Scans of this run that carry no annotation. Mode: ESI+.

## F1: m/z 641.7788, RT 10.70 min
639.8840   19, 622.4211   30, 621.4215   84,
619.4137   21, 564.3819   24, 563.3787   63,
563.3313   13, 561.3600   14, 506.3408   16,
505.3362   90, 503.3222   15, 496.8381   12,
467.3030   23, 448.3037   15, 447.2938   100,
445.2831   24, 438.2887   24, 409.2710   26,
390.2571   16, 389.2527   87, 387.2419   16,
380.7524   12, 380.2493   30, 371.2411   31,
342.2190   12, 331.2079   30, 313.1995   34,
255.1584   12, 233.1753   20, 226.9523   23,
216.9227   20, 186.1258   25, 175.1351   25,
158.9633   14, 117.0897   34, 116.0762   14

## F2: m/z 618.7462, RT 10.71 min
618.7468   100, 603.7436   5, 603.4132   10,
563.3759   5, 558.0158   9, 540.0044   21,
505.3414   6, 496.3312   10, 495.3249   4,
477.9927   8, 467.8078   6, 467.3128   14,
448.2997   5, 447.2948   15, 438.2858   10,
429.2841   6, 409.7728   6, 409.2689   15,
389.2533   12, 380.2461   14, 379.2391   5,
371.2414   7, 351.9641   4, 351.7287   4,
351.2264   5, 342.2209   7, 331.9513   5,
331.2127   7, 313.1968   10, 226.9522   5,
218.9209   5, 216.9227   8, 186.1243   5,
158.9651   7, 157.1031   8, 117.0913   10

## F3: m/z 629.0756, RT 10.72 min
629.4096   62, 629.0752   100, 628.9261   1,
628.7407   93, 628.4034   8, 628.0680   8

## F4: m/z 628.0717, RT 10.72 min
628.0681   100, 621.3966   6, 563.3577   4,
525.3347   2, 505.3205   4, 496.3152   2,
467.7937   2, 467.2939   4, 447.2781   5,
438.2729   5, 409.2522   4, 389.2386   5,
380.2382   3, 331.1981   2, 313.1897   2,
226.9439   4, 175.1269   2, 117.0859   2

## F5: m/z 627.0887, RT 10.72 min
622.4011   34, 621.3987   100, 563.3583   75,
525.3349   30, 505.3192   74, 496.3116   45,
467.2939   48, 448.2817   25, 447.2793   76,
438.7753   27, 438.2755   59, 409.7567   25,
409.2548   49, 389.2394   69, 380.2345   37,
371.2295   36, 331.1998   24, 313.1889   36,
226.9452   66, 216.9149   44, 158.9592   33,
117.0876   44

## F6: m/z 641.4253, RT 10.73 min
639.3694   34, 622.4070   35, 621.3989   99,
619.3818   19, 618.7231   15, 564.3619   37,
563.3606   88, 545.3518   14, 525.3389   15,
506.3240   35, 505.3172   99, 503.2971   15,
496.3154   14, 487.3135   16, 467.2939   40,
448.2832   25, 447.2787   100, 445.2623   16,
438.2745   37, 429.2673   15, 409.7541   18,
409.2553   34, 390.2426   24, 389.2381   92,
380.2345   25, 371.2280   33, 351.2138   17,
331.2005   38, 313.1899   34, 233.1673   20,
226.9456   18, 186.1190   28, 175.1275   33,
157.0968   21, 117.0870   59, 115.0723   24

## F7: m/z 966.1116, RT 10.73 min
933.6268   9, 933.1215   23, 932.6193   58,
932.1188   97, 931.6169   100, 931.1077   5,
930.6101   4

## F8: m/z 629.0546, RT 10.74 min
629.0543   100, 447.2642   1

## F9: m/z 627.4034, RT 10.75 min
622.3814   30, 621.3750   100, 563.3392   71,
525.3122   33, 505.3021   83, 496.3000   37,
467.2786   51, 447.2617   96, 438.7588   27,
438.2610   54, 409.2393   45, 389.2242   73,
380.2167   37, 371.2159   29, 226.9385   57,
216.9077   31, 186.1125   27, 175.1214   30,
117.0827   32

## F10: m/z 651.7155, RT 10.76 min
630.0587   8, 629.7230   24, 629.3895   65,
629.0546   100, 628.7198   90, 338.0854   7,
337.0832   37

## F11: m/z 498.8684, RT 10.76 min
497.2719   7, 365.1106   4, 227.9410   6,
226.9371   80, 159.9580   5, 158.9538   100,
129.9801   5, 90.9702   56

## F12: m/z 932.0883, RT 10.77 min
932.0876   100, 930.5768   2, 737.4526   1,
679.4184   1, 563.3359   1, 505.3035   1

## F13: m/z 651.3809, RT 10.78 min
648.4022   6, 648.0678   5, 630.0552   7,
629.7239   23, 629.3898   58, 629.0551   100,
628.7211   92, 338.0844   7, 337.0834   36

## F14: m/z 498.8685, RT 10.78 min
497.2731   7, 365.1169   5, 226.9367   72,
224.0151   5, 158.9541   100, 90.9707   37

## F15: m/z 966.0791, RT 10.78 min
933.5941   8, 933.0906   24, 932.5898   57,
932.0873   100, 931.5852   95

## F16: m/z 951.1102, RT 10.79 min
911.5692   33, 853.5249   38, 796.4974   20,
795.4938   64, 738.4546   34, 737.4557   61,
680.4194   28, 679.4183   76, 622.3864   18,
621.3788   62, 563.3381   56, 506.3058   22,
505.3002   70, 448.2675   19, 447.2631   79,
389.2246   70, 371.2147   21, 331.1889   26,
313.1793   21, 291.2000   18, 273.1700   29,
244.1503   28, 233.1616   45, 226.9373   21,
215.1310   30, 206.1263   18, 186.1127   100,
177.1070   22, 175.1211   71, 157.1124   56,
157.0925   51, 117.0830   88, 115.0676   26,
99.0730   27, 87.0387   19, 81.0260   19

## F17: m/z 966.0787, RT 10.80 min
933.5923   10, 933.0922   24, 932.5896   56,
932.0876   94, 931.5865   100

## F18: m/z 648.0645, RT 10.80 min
648.0660   34, 630.0585   4, 629.7228   17,
629.3898   42, 629.0557   92, 628.7202   100,
337.0826   31

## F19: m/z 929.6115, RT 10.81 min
929.6129   60, 912.5668   26, 911.5665   32,
854.5319   23, 853.5336   52, 796.4981   27,
795.4888   88, 738.4650   25, 737.4540   75,
680.4193   35, 679.4207   83, 622.3786   45,
621.3773   100, 564.3436   22, 563.3419   75,
505.3000   85, 447.2643   44, 389.2268   65,
233.1584   35, 226.9373   33, 215.1300   36,
186.1117   53, 175.1217   55, 157.0946   40,
117.0838   80, 99.0736   23

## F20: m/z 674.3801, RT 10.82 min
672.7443   57, 672.4067   98, 672.2396   5,
672.0735   100, 671.7361   17, 671.4057   5,
648.7344   15, 648.4030   17, 648.0667   14,
647.3957   4, 630.3904   6, 630.0644   8,
629.7230   28, 629.3885   51, 629.0574   94,
628.7213   82, 365.1117   44, 337.0840   25,
265.9464   16, 226.9373   17, 216.9117   6,
197.9624   7, 158.9540   6, 129.9789   6,
90.9698   6

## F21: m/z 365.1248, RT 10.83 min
365.1248   100, 243.0936   6, 226.9457   15,
158.9599   44, 105.0286   3, 90.9737   70

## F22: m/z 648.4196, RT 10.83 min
648.4233   88, 630.0760   5, 629.7457   18,
629.4098   44, 629.0753   94, 628.7417   100,
338.0983   7, 337.0947   57

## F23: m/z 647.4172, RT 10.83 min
647.4160   63, 629.7472   10, 629.4117   34,
629.0770   86, 628.7420   100, 338.0965   5,
337.0943   58

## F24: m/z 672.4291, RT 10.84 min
672.4270   100, 670.4391   3, 669.4974   3,
649.4302   3, 649.0926   11, 648.7576   27,
648.4212   66, 648.0850   59, 647.9956   4,
647.7516   23, 647.4177   27, 647.3605   3,
647.2902   3, 630.4113   3, 630.0759   7,
629.7451   14, 629.4078   39, 629.0795   59,
628.9571   3, 628.7413   60, 265.9539   12,
226.9451   13, 218.9146   4, 216.9221   5,
197.9670   3, 158.9609   12, 129.9828   8

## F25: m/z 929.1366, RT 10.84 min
929.1436   27, 912.6040   24, 911.6017   30,
854.5563   33, 853.5474   28, 796.5215   27,
795.5220   73, 738.4831   44, 737.4778   93,
680.4404   38, 679.4360   100, 622.3976   24,
621.3959   85, 563.3639   77, 506.3164   29,
505.3193   46, 447.2820   46, 389.2371   45,
331.2030   37, 233.1669   27, 226.9467   34,
215.1391   34, 186.1197   53, 175.1276   58,
157.1207   22, 157.0986   21, 115.0709   30,
99.0789   29

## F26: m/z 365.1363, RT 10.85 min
365.1369   100, 243.1003   6, 226.9517   18,
184.8892   3, 160.9673   3, 158.9638   44,
105.0314   5, 90.9763   58

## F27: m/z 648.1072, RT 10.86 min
648.1082   100, 629.7618   5, 629.4294   16,
629.0959   27, 628.7610   28, 338.1086   3,
337.1046   21

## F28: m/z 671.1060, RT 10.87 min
649.4427   11, 649.1084   27, 648.7757   68,
648.4423   100, 648.1062   84, 647.7720   29,
647.4411   31, 629.7618   5, 629.4368   15,
629.0959   30, 628.7601   24, 331.2125   4,
287.1468   5, 265.9607   18, 226.9513   15,
158.9626   8, 129.9881   8

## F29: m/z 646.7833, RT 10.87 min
629.4317   21, 629.0964   53, 628.7631   86,
621.4143   4, 447.2909   5, 337.1046   100

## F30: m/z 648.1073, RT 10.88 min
648.1069   100, 629.7645   2, 629.4304   4,
629.0945   9, 628.7610   11, 447.2952   1,
338.1084   2, 337.1046   14

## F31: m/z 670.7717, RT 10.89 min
649.4452   8, 649.1103   30, 648.7777   69,
648.4429   100, 648.1074   92, 647.7715   22,
647.4361   27, 629.4357   5, 629.0922   7,
628.7602   9, 265.9633   7, 226.9506   10,
158.9626   5

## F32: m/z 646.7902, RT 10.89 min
644.0014   5, 629.4250   14, 629.0931   40,
628.7606   62, 621.4190   10, 563.3768   6,
554.3789   6, 525.3478   5, 503.3148   6,
496.3305   6, 467.3109   7, 447.2962   6,
438.2868   7, 409.2681   5, 389.2500   8,
380.2434   6, 338.1074   6, 337.1048   100,
226.9519   7, 175.1351   5

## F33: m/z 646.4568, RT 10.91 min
629.0930   44, 628.7587   40, 621.4232   20,
564.3835   11, 563.3810   13, 525.3516   14,
505.3341   20, 496.8352   12, 496.3301   17,
467.3059   15, 447.2909   19, 438.7964   11,
438.2884   23, 409.2689   25, 389.2519   23,
380.2452   16, 371.2401   12, 337.1052   100,
117.0894   17

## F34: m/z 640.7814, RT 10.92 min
639.0961   18, 638.7617   60, 638.4291   100,
638.0920   75, 623.4325   5, 623.0844   7,
622.7549   5, 621.4188   6, 505.3345   10,
496.3341   10, 448.2924   4, 447.2948   14,
445.2799   6, 438.7876   5, 438.2866   8,
409.7694   4, 409.2684   9, 389.2534   17,
380.2442   6, 233.1750   4, 226.9532   7,
175.1324   5, 117.0893   4

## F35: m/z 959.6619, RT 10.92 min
959.6603   100, 932.6479   4, 932.1497   8,
931.6466   9, 924.1315   3, 923.6335   2,
853.5673   3, 795.5488   4, 738.5135   3,
737.4906   4, 679.4579   5, 622.4142   3,
621.4208   6, 564.3672   3, 563.3705   4,
505.3301   4, 488.8742   3, 447.2899   3,
420.8824   7, 412.8563   2, 389.2532   3,
362.9273   3, 352.8998   5, 273.1850   2,
265.9576   2, 226.9515   11, 216.9235   3,
186.1238   4, 175.1334   2, 158.9660   4,
157.1210   3, 117.0904   8

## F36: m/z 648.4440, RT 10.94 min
648.4445   100, 629.0947   1, 628.7642   1,
337.1052   3

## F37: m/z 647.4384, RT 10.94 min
647.4379   100, 629.4344   1, 629.0956   3,
628.7621   4, 621.4157   2, 563.3785   2,
525.3519   2, 505.3368   4, 496.3286   1,
467.3108   3, 447.2926   4, 438.7916   2,
438.2881   3, 409.7698   2, 409.2692   2,
390.2539   2, 389.2532   3, 380.2433   1,
371.2387   2, 338.1118   2, 337.1052   19,
313.1990   1, 175.1304   1, 117.0903   2

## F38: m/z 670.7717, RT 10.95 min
649.4443   7, 649.1138   25, 648.7789   62,
648.4446   100, 648.1105   92, 647.7717   10,
647.4357   7

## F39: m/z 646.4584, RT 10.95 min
621.4190   70, 563.3778   37, 525.3521   36,
505.3356   44, 496.3282   38, 467.8111   23,
467.3094   53, 447.2933   68, 438.7931   25,
438.2892   53, 409.7698   23, 409.2704   43,
389.2515   52, 380.2486   42, 337.1055   100,
331.2099   21, 117.0908   25

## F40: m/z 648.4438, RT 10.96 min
648.4435   100, 337.1053   2

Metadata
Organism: Homo sapiens
Acquired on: impact
Method: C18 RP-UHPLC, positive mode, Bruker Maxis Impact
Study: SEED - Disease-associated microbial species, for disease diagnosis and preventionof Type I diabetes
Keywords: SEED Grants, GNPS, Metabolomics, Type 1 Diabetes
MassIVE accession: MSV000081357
